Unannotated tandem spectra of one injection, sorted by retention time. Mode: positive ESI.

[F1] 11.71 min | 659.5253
strong (>30%): 347.2588 657.5095 659.5278
medium (5-30%): 160.1492 226.9481 235.1817 307.2322 313.2747 348.2583 349.1984 350.2159 391.3333 401.2660 403.2762 421.2928 589.4945 594.4435 598.5071 614.4726 655.5106 656.4918 657.5808

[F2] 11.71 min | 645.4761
strong (>30%): 645.4732
medium (5-30%): 146.1191 163.0715 164.9220 169.1042 194.1333 198.0967 220.1001 226.9631 257.1507 293.2045 307.2880 332.1971 342.8688 343.2043 347.2536 381.2542 559.3874 642.4981 643.3956 643.5017 643.6262

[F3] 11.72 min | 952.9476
strong (>30%): 522.5980 523.6031
medium (5-30%): 226.9517 524.6005
weak (<5%): 158.9616 338.8782 390.3260 439.5031 443.2643 448.3617 505.3766 515.0376 519.4056 521.4476 525.6749 526.2119 560.4282 566.3036 642.3544 865.5737 950.6044 952.9526

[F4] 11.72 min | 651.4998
strong (>30%): 355.1932 362.9283 373.1949 453.3272 615.5001 647.4801 648.5043 649.4931 651.4968
medium (5-30%): 151.9747 215.1091 226.9439 244.8322 261.7156 305.2400 326.2371 332.1920 338.1861 356.1840 368.4025 396.3336 490.5341

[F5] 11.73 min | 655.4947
strong (>30%): 655.4911
medium (5-30%): 108.0894 142.1285 143.0911 148.9350 222.2277 226.9433 235.0987 304.1031 314.2746 325.2172 348.2729 352.2179 359.2375 373.2042 403.3409 449.1489 596.4743 638.4921 651.5142 652.5023 653.4923

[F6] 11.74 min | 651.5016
strong (>30%): 373.1951 648.4943 649.4778 651.4957
medium (5-30%): 126.1295 139.0771 175.0773 189.1241 226.9972 235.0895 253.2805 274.2184 313.2759 337.3293 344.1664 355.1958 357.1996 362.9237 365.2111 430.9110 648.4252 649.5894

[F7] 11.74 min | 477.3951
strong (>30%): 431.3492 477.3929
medium (5-30%): 137.0635 147.0754 151.0764 167.0685 221.0869 221.1194 223.1246 228.2644 243.9448 291.9339 355.9068 404.0567 432.3543 433.3877 444.3910 460.4475 474.3801 475.3268 475.3869

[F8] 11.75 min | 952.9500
strong (>30%): 522.5991 523.5982
medium (5-30%): 185.1328 226.9509 242.9201 285.1118 311.9309 452.4958 473.3317 494.5494 496.4131 496.5611 520.3799 524.4650 525.2111 540.2524 579.5469 725.2541 740.4317 938.5035 948.4234 952.9543

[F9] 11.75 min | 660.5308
strong (>30%): 403.2786 657.5040 658.5081 660.5253
medium (5-30%): 107.0881 109.1036 121.1043 179.0285 205.1556 207.0969 237.2274 275.0826 303.2361 319.2070 347.2591 349.1989 388.8505 431.3474 522.2794 576.4510 656.4797 658.5582

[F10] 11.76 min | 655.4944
strong (>30%): 655.4896
medium (5-30%): 371.2526 399.2509 401.2617 651.4967 652.5007 653.4925
weak (<5%): 209.1226 226.9490 246.1566 324.1220 343.2177 347.2549 373.2036 443.3632 554.4770 621.4100 622.9242 649.8596 652.3405 652.4091 653.9147

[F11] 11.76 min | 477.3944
strong (>30%): 431.3543 477.3905
medium (5-30%): 106.9542 151.0750 165.0620 186.0843 238.2552 248.3003 253.1535 256.2673 276.1397 291.9642 360.3243 375.2863 413.3346 432.3487 433.3623 474.4255 475.2713 475.3175 475.4318 475.4987

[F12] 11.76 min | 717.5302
strong (>30%): 715.5133 715.5818 717.5251
medium (5-30%): 158.9633 226.9521 244.9372 264.1027 279.1709 407.2269 411.2493 421.2422 424.2131 461.2856 503.3707 507.3722 530.3699 561.1755 631.4598 651.4926 699.5148 714.4958 714.5776

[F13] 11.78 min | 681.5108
strong (>30%): 681.5040
medium (5-30%): 202.1368 226.9517 234.1814 236.1348 287.1255 318.0956 321.2627 325.1916 329.2599 343.2245 379.9168 381.2991 508.5759 609.4485 632.5902 648.5633 663.4550 677.5131 678.4611 678.4854 679.4630

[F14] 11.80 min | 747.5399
strong (>30%): 709.3827 710.3848
medium (5-30%): 711.3813 712.3853
weak (<5%): 226.9407 273.8532 288.2091 300.1565 321.1639 494.5699 653.3152 669.5113 681.5001 693.3513 694.3492 695.3469 710.2159 713.8517 744.5429 745.5192 745.8314 747.5390

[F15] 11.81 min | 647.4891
strong (>30%): 645.4781 647.4839
medium (5-30%): 144.8921 159.9753 197.0111 204.1223 228.0994 228.1445 249.1452 289.1049 319.2324 340.9694 349.1985 351.2553 371.1839 373.1978 376.2865 378.9087 644.4684 644.4987 644.5490 645.5658

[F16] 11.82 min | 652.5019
strong (>30%): 94.0747 107.0883 176.1616 239.1691 296.2253 310.3375 311.2989 313.2707 323.2777 324.2339 362.9319 371.1385 372.1858 373.1996 378.9242 399.2553 447.9005 523.3586 649.4550 650.4517 650.4884 652.5006

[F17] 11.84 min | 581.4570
strong (>30%): 581.4537
medium (5-30%): 254.2841 537.5708 579.4506
weak (<5%): 107.9654 137.0170 138.1095 172.1351 255.1148 255.2865 288.2426 308.2931 336.3360 338.3392 362.9173 378.8994 520.6074 536.5817 563.5601 564.4251 577.8907 578.5991

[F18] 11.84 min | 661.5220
strong (>30%): 179.0713 207.0966 334.2733 353.2460 658.5038 659.4552 659.5199
medium (5-30%): 172.1169 208.0997 233.1164 239.1198 248.1095 303.2190 307.2038 346.3005 350.1689 383.2133 415.7505 524.8393 575.3816 605.3276 612.4833

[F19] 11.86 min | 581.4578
strong (>30%): 581.4533
medium (5-30%): 132.0495 152.1096 158.9650 179.0874 226.9564 284.2984 294.2788 300.2013 308.8913 311.3017 420.8065 492.5516 493.5522 513.3989 515.4122 536.5710 537.5775 578.4395 579.2941 579.3611 579.4485

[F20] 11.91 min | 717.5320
strong (>30%): 717.5265
medium (5-30%): 699.5227 700.5263 714.5450 715.5071
weak (<5%): 160.1306 175.1162 207.1028 226.9502 245.1984 331.2186 387.2505 392.2292 430.9138 443.3161 555.2353 629.5621 631.4564 649.4778 651.5082 697.5480 713.5360

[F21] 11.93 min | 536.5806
strong (>30%): 536.5746
medium (5-30%): 534.5676
weak (<5%): 183.1174 225.1948 226.9517 265.9554 273.7924 282.3130 284.2941 285.2992 354.3864 447.9165 467.3733 492.5335 493.5539 499.3701 517.4697 525.2955 533.5391 534.3466 534.4561 534.4935

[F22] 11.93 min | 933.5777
strong (>30%): 226.9551 933.5764
medium (5-30%): 362.9219 487.2068 490.2534 533.2417 533.7520 545.2544 549.2408 550.2596 551.2531 564.3091 566.8817 574.2563 577.2821 636.2930 637.2914 665.2819 666.3102 929.5992 930.6446 931.6415

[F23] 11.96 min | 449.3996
strong (>30%): 449.3968
medium (5-30%): 175.9546 261.0284
weak (<5%): 158.9640 226.9581 242.9221 243.9440 381.2910 398.1398 411.0341 443.3576 447.2908

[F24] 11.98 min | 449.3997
strong (>30%): 449.3969
weak (<5%): 112.0795 148.0880 158.9592 159.9016 165.1051 175.9522 176.9409 187.0359 226.9505 237.0704 238.1472 267.2327 377.1579 379.9072 381.3478 407.3253 408.3275 420.0617 447.0203 447.3504 447.8052

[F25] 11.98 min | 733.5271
strong (>30%): 733.5181
medium (5-30%): 158.9656 195.0975 221.1131 226.9509 261.1451 307.1548 403.2502 430.9133 467.2155 494.5667 498.9113 507.3597 522.5939 559.3936 582.4186 715.5228 729.5315 730.3919 730.5444 731.5231 731.5366

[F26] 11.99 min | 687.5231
strong (>30%): 687.5131
medium (5-30%): 155.0861 194.0907 258.1108 263.1263 264.1313 266.2575 337.1601 355.0750 375.2462 377.1733 385.2834 431.0939 621.5218 656.8840 659.5179 683.3859 683.5213 684.2026 684.5193 685.4368 685.6542

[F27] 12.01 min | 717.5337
strong (>30%): 511.2769 715.5850 717.5261
medium (5-30%): 179.1431 187.0360 203.1026 226.9523 276.2010 301.2293 307.1909 388.2654 446.8910 512.2756 631.4328 649.5186 699.5154 700.5146 713.5093 714.5413 714.5806 714.7773 715.5174

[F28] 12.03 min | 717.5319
strong (>30%): 717.5262
medium (5-30%): 511.2678 535.3932 699.5177 700.5187 715.5207
weak (<5%): 226.9503 276.2009 304.2255 321.1651 387.2490 443.2837 447.8961 494.5679 512.2761 583.8821 641.5898 701.5201 713.5139 713.5602 714.5695 715.3690

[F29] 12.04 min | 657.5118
strong (>30%): 657.5077
medium (5-30%): 109.0992 157.1028 207.0936 218.9225 238.0952 249.2198 252.8750 254.1345 303.2112 313.3203 325.1795 327.1925 337.2773 379.2483 391.1936 413.2653 566.9322 653.5054 654.4768 654.5190 655.4857

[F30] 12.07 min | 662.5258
strong (>30%): 207.1031 226.9510 659.5248 660.5156
medium (5-30%): 158.9617 177.0630 202.8980 235.1288 301.2066 317.1758 333.2470 334.2383 335.2585 345.2053 351.2282 358.2040 383.1928 408.2461 408.3079 461.9385 596.4710 659.6856

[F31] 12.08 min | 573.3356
strong (>30%): 571.3322 573.3324
medium (5-30%): 158.9686 362.9286 491.4027 503.4037 570.3444 570.3968 570.4352 571.3975 571.4637
weak (<5%): 180.1006 220.9418 226.9552 228.9655 268.9443 346.2408 366.1891 465.3976 496.9807 570.5895 571.5659

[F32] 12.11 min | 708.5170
strong (>30%): 495.2647 496.2713 551.3325 663.4529 708.5132
medium (5-30%): 159.1376 254.1408 301.8059 370.0913 439.1961 440.2109 497.2988 552.3342 553.3330 571.3340 607.3918 608.3882 664.4557 705.5483 706.5417 706.5862 706.6348

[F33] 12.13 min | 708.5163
strong (>30%): 495.2639 551.3268 663.4525 664.4575 708.5098
medium (5-30%): 362.9196 439.2005 440.2041 496.2682 497.2727 552.3290 607.3861 608.3985 665.4547 705.4871 705.5427 706.6277
weak (<5%): 383.1391 430.9122 573.3151 669.4763 706.4877

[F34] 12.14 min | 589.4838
strong (>30%): 589.4771
medium (5-30%): 205.1181 226.9518 282.2719 289.9339 313.2605 378.9966 394.1201 456.8322 489.4305 518.4466 525.0613 541.4178 543.4111 558.5567 587.4182 587.4586 587.5101 587.5480

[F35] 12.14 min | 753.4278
strong (>30%): 685.4318 686.4401
medium (5-30%): 146.1160 227.1468 346.1959 346.2625 356.2028 419.8134 447.9257 459.3285 532.3698 550.2247 596.6897 686.5094 687.4396 709.3788 710.3811 711.3759 749.5132 750.4125 750.7178 751.5389

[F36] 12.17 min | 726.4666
strong (>30%): 685.4368 686.4388
medium (5-30%): 687.4423
weak (<5%): 688.4412

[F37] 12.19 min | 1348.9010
strong (>30%): 685.4338 686.4374
medium (5-30%): 566.8900 687.4373 1348.8827
weak (<5%): 226.9519 292.2192 394.9069 417.4435 498.9006 550.4863 556.8507 610.4099 651.2351 652.4851 677.4492 680.4816 681.4965 685.5282 688.4481 713.4719 1025.2672

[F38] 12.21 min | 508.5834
strong (>30%): 508.5822
medium (5-30%): 280.2627 281.2670 490.4564 502.4997 505.5186 506.4402
weak (<5%): 226.9488 237.1535 242.9383 243.9445 259.1130 382.3246 447.9091 471.3239 475.8067 491.4635 492.4559 502.4406 502.5820 503.3274 506.5627

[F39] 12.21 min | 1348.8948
strong (>30%): 685.4364 686.4395
medium (5-30%): 226.9536 362.9320 430.9211 505.3208 515.2492 528.1307 576.4836 608.3267 651.8651 683.4963 685.5271 685.9023 687.4427 688.4520 690.0682 707.6413 726.4327 823.6208 1346.7122 1348.8881

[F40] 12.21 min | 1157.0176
strong (>30%): 494.5659 495.5688
medium (5-30%): 226.9519 362.9233 494.4543 496.5695 685.4395 1157.0157
weak (<5%): 421.2421 430.9120 462.8545 489.2326 490.0518 490.3206 497.3618 498.8979 550.2762 599.2743 687.4461 941.3131 985.7361 1152.9390

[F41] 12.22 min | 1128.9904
strong (>30%): 466.5348 467.5330
medium (5-30%): 218.9168 222.0138 226.9526 299.1667 341.2074 362.9258 449.3634 462.3194 463.3170 465.3826 468.5432 471.4190 498.9077 590.4106 644.5025 685.4139 685.4525 785.5615 834.9290 1080.6689

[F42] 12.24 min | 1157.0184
strong (>30%): 494.5677 495.5677
medium (5-30%): 226.9545 229.1283 294.1018 329.1149 363.1941 393.2283 427.1796 491.4457 493.4252 496.5686 498.9089 556.8656 569.4194 598.4374 675.5437 685.4451 783.2436 824.8962 922.9271 1154.7794

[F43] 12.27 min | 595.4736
strong (>30%): 595.4698
medium (5-30%): 143.1053 154.1263 226.9507 243.9447 274.1721 340.2157 362.9249 362.9588 494.5634 518.4472 534.6000 551.4071 592.3732 592.4950 592.5436 593.4497 593.5075
weak (<5%): 139.1498 158.9613 277.1826 592.9091

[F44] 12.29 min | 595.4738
strong (>30%): 595.4698
medium (5-30%): 107.0841 226.9504 295.0983 298.3175 307.1896 312.3206 318.2502 322.1797 338.2109 340.3298 345.2455 362.9307 388.8480 510.5699 526.8973 577.4572 586.9155 592.3607 592.4714 593.5165 593.8211

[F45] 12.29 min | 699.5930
strong (>30%): 158.9646 226.9502 362.9272 430.9114 697.5278 699.5907
medium (5-30%): 100.1163 150.1300 221.1699 229.1283 278.9551 303.1903 403.3130 445.2936 498.9016 527.4186 555.4623 586.5925 612.3942 617.4898 619.6954 696.5309

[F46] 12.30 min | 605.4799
strong (>30%): 603.4030 605.4762
medium (5-30%): 129.9898 159.9650 215.0887 227.1203 238.2156 250.1828 270.3105 282.3163 310.3506 365.1997 370.3487 521.5748 522.5889 535.4634 587.4942 601.5040 602.2364 602.5380 603.5016 603.5706

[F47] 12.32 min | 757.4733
strong (>30%): 511.2710 757.4713
medium (5-30%): 438.2381 493.2676 494.2668 512.2739 755.5472
weak (<5%): 201.1927 226.9547 256.9653 262.1502 305.1283 437.2460 556.8627 579.6147 691.4682 712.3852 753.5879 754.5497 754.5882 755.7566 755.8023

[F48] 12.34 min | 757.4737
strong (>30%): 511.2692 512.2737 757.4675
medium (5-30%): 439.2560 491.4120 493.2552 513.2728
weak (<5%): 226.9486 277.1462 303.3399 321.1442 421.2439 490.0390 503.3636 510.2566 514.2681 619.2986 620.3472 686.5266 753.5595 755.5575 755.7004

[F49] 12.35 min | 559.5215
strong (>30%): 559.5184
medium (5-30%): 99.1209 116.0718 124.9055 158.9596 172.1584 216.9338 217.9375 277.1760 287.3104 352.9017 398.3121 459.3973 487.4210 517.4553 525.8513 526.3306 540.5344 556.4545 556.5489 557.4208 557.5419

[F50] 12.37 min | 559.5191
strong (>30%): 559.5164
medium (5-30%): 155.1557 170.1144 183.0667 194.1132 215.0645 226.9564 250.2107 259.2092 263.1236 353.9116 363.2885 433.2462 481.3582 488.4978 542.4653 556.4517 557.4692
weak (<5%): 459.3880

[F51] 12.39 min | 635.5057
strong (>30%): 635.5011
medium (5-30%): 158.9666 226.9522 339.1916 357.2054 362.9269 430.9125 498.9093 633.5025
weak (<5%): 191.0695 294.9379 340.1929 353.2479 355.1880 358.2064 431.9186 499.9061 566.8975 632.4401 632.4921 632.5116 633.4177

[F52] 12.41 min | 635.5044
strong (>30%): 226.9519 362.9261 635.5015
medium (5-30%): 158.9644 339.1917 357.2007 358.2072 430.9159 431.9184 498.9030 632.4823 633.4169 633.4962
weak (<5%): 178.1002 249.1290 308.0410 341.1928 353.2435 364.9272 566.8857 632.4318 632.5532

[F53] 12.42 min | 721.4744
strong (>30%): 511.2713 512.2778 685.4357 721.4695
medium (5-30%): 158.9629 226.9538 257.1498 277.1395 278.1277 362.9284 423.2198 431.2478 465.8011 493.2654 494.2530 513.2786 653.5129 717.5509 718.5892 718.8174 719.4848 719.8171

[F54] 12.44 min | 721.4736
strong (>30%): 511.2684 685.4308 721.4667
medium (5-30%): 447.9059 493.2544 512.2723 513.2716 717.5145 718.5312 718.8080 719.5308 719.8213
weak (<5%): 216.9273 226.9520 430.9190 438.2460 466.5332 510.2767 515.8830 686.4324 687.4440 719.6114

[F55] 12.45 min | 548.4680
strong (>30%): 270.2408 298.2722 326.3053 548.4633
medium (5-30%): 118.9691 144.1378 259.9366 271.1529 271.2461 272.2568 273.2495 282.2448 299.2750 327.3072 327.3758 335.2988 356.1610 510.9594 545.3691 546.2999 546.3743 546.4994

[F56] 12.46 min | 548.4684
strong (>30%): 548.4634
medium (5-30%): 270.2422 298.2732 299.2745 326.3037
weak (<5%): 133.0822 158.9641 195.0289 198.9761 226.9478 256.2675 271.2490 310.3394 327.3110 336.2433 487.4678 544.3291 545.3659 545.4088 545.5511 546.3679 546.5981

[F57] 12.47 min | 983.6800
strong (>30%): 981.6509 983.6661
medium (5-30%): 133.0974 226.9527 323.2045 339.1846 340.1957 341.2077 359.2511 362.9377 363.9215 430.9144 494.5713 522.5952 641.4226 644.4588 665.4514 667.4647 679.4242 681.4442 682.4541 979.6461

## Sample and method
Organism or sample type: Cyanobacteria
MS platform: maXis
Preparation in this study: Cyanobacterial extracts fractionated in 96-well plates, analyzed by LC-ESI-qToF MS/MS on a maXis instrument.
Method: LC-ESI-qToF MS/MS, maXis
Title: Cyanobacteria
